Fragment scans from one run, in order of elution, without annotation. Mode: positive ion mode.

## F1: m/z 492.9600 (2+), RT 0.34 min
# peak_mz	int
80.949	64
82.946	471
104.993	1000
128.954	607
164.948	62
186.995	664
189.001	30
246.951	396
247.004	44
268.998	222

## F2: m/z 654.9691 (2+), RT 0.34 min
# peak_mz	int
80.949	306
104.993	774
128.954	553
162.951	65
186.995	1000
244.928	35
244.954	747
268.915	75
268.998	907
292.959	147

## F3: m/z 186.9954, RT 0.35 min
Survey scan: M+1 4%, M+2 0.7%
# peak_mz	int
104.993	1000

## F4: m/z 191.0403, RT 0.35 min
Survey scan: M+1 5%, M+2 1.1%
# peak_mz	int
62.983	22
149.023	7
167.055	18
168.055	5
173.030	143
191.040	1000

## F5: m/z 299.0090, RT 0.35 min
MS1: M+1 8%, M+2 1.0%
# peak_mz	int
62.983	30
104.993	44
135.003	1000

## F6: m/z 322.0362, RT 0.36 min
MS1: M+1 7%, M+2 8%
# peak_mz	int
55.891	26
80.949	52
104.993	40
118.044	29
121.914	33
158.030	1000
170.922	31
240.033	39
299.063	102

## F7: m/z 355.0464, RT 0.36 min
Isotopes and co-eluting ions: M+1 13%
# peak_mz	int
62.983	89
91.058	108
128.954	74
180.896	46
191.040	1000
191.076	287
213.023	32
231.033	86
285.009	34
303.022	24

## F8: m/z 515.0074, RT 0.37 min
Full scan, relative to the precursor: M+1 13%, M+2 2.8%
# peak_mz	int
104.993	858
128.954	242
186.995	1000
268.998	403
292.958	20

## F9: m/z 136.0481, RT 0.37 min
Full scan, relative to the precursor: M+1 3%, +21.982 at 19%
# peak_mz	int
136.006	40
136.021	88
136.048	1000
136.076	37
136.112	62

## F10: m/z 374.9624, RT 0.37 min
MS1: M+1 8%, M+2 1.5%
# peak_mz	int
128.954	1000

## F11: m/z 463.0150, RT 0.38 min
# peak_mz	int
91.058	256
104.993	136
128.954	483
135.003	1000
167.055	102
182.921	73
223.064	179
225.043	104
234.164	77
299.061	264

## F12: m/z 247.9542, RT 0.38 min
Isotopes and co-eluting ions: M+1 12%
# peak_mz	int
54.910	62
82.946	1000
104.993	885
105.996	402
150.129	75
225.043	95

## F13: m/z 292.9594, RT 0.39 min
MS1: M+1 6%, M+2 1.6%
# peak_mz	int
128.954	1000

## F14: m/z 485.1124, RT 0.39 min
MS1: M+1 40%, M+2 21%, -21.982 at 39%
# peak_mz	int
62.983	82
64.956	76
96.922	157
98.919	177
128.954	339
144.928	242
231.209	83
252.877	86
455.427	80
485.112	1000

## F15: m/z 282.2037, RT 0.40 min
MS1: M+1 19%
# peak_mz	int
51.912	53
104.993	112
106.095	65
113.012	61
127.889	79
200.041	96
250.177	1000
282.205	166

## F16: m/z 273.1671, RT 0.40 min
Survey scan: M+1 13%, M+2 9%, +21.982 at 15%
# peak_mz	int
57.074	72
60.949	65
68.919	75
159.930	73
178.176	84
191.040	604
191.076	361
273.167	1000

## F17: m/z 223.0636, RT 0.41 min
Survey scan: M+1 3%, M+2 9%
# peak_mz	int
73.048	36
80.949	321
82.946	327
91.058	42
104.993	106
112.988	24
191.003	30
191.104	41
207.032	136
223.064	1000

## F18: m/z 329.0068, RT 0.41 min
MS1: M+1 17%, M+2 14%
# peak_mz	int
78.956	73
82.945	40
98.985	43
104.993	1000
128.954	219
186.995	37
247.004	133

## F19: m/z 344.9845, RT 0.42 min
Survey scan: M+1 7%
# peak_mz	int
62.983	148
104.993	1000
107.105	43
128.954	128
204.994	61
262.982	260
339.135	45

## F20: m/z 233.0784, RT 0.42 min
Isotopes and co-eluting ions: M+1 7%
# peak_mz	int
58.498	92
58.715	81
69.598	93
73.507	98
89.801	100
108.011	95
183.415	109
233.079	1000

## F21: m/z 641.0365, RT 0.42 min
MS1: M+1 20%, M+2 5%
# peak_mz	int
62.983	428
104.993	567
128.954	500
144.985	633
186.996	441
210.926	213
226.988	1000
268.999	567

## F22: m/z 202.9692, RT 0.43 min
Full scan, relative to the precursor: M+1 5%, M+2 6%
# peak_mz	int
62.983	1000
80.949	47
104.850	30
119.019	192
120.941	45
120.966	188
137.030	220
161.066	70
179.077	73
186.861	27

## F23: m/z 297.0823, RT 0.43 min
# peak_mz	int
62.472	141
75.694	175
91.058	279
97.806	164
132.987	199
241.499	224
283.031	1000

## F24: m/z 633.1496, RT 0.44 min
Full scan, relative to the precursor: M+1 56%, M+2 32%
# peak_mz	int
104.993	439
487.284	403
508.431	448
562.819	433
633.147	1000

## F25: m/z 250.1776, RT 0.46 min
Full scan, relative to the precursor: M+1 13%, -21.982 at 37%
# peak_mz	int
81.905	106
190.920	125
227.022	186
250.178	1000

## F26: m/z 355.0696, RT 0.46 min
# peak_mz	int
91.058	1000
104.098	145
122.165	135
122.957	120
128.953	220
191.040	489
191.077	631
285.010	320
312.779	133

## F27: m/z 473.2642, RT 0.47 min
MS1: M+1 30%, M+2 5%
# peak_mz	int
59.061	1000

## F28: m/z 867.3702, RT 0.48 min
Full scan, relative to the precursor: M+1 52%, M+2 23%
# peak_mz	int
97.047	29
110.089	29
128.954	34
209.847	28
292.960	78
304.943	36
322.743	29
453.167	1000
614.821	42
638.873	36

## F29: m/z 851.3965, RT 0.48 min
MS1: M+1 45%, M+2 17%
# peak_mz	int
224.768	28
232.275	36
280.211	27
364.240	35
394.441	30
418.030	38
437.194	1000
447.218	29
450.409	30
532.515	27

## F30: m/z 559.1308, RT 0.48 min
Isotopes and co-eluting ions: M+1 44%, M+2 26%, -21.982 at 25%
# peak_mz	int
62.983	455
93.861	186
104.993	299
140.019	160
221.034	183
226.987	862
234.256	200
338.007	196
363.373	199
559.129	1000

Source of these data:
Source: Homo sapiens
MS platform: Thermo Scientific Q Exactive Orbitrap
Sample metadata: clinical group: secondary progressive multiple sclerosis; method: lipidomics positive mode; treatment: intracerebroventricular transplantation of allogeneic neural stem cells; time: run-in end (before transplantation); material: cerebrospinal fluid; time group: REND
Project: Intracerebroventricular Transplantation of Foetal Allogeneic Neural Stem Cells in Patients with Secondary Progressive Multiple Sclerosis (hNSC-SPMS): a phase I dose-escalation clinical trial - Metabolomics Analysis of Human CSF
